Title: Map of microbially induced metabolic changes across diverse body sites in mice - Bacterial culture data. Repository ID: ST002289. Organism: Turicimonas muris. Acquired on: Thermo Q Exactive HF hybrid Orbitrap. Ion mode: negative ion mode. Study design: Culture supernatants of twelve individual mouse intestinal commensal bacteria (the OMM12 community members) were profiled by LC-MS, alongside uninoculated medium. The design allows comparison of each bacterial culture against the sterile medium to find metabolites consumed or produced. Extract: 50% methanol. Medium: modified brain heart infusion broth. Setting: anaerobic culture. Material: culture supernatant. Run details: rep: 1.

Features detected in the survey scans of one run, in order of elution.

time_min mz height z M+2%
4.02 97.931 2.2e4 - -
4.02 184.061 2.2e4 - -
4.02 244.849 2.1e4 - -
4.02 257.818 1.4e4 - -
4.02 320.124 1.2e4 - -
4.02 175.957 1.2e4 - -
4.02 380.712 1.2e4 - -
4.02 310.095 1.2e4 - -
4.02 339.118 1.1e4 - -
4.02 287.745 1.1e4 - -
4.04 201.957 8.0e4 - -
4.04 108.935 2.3e4 - -
4.04 246.846 2.2e4 - -
4.04 146.982 1.8e4 - -
4.04 255.821 1.6e4 - -
4.04 145.061 1.4e4 - -
4.05 387.164 5.4e4 1 -
4.05 257.113 3.2e4 - -
4.05 285.063 1.1e4 - -
4.06 183.040 2.7e4 - -
4.06 275.064 1.5e4 - -
4.06 292.093 1.2e4 - -
4.06 314.171 1.1e4 - -
4.07 244.081 7.7e4 1 -
4.07 89.008 2.4e4 - -
4.08 227.103 1.1e5 1 -
4.08 107.025 3.8e4 - -
4.08 387.139 2.0e4 - -
4.10 201.087 2.8e4 - -
4.10 178.920 1.3e4 - -
4.11 249.807 4.6e4 - -
4.11 321.063 4.3e4 - -
4.11 121.051 2.0e4 - -
4.11 242.085 1.9e4 - -
4.12 212.038 4.9e4 - -
4.12 266.825 1.9e4 - -
4.13 260.933 1.2e4 - -
4.13 351.706 1.1e4 - -
4.14 318.736 8.1e4 - -
4.14 82.954 7.7e4 - -
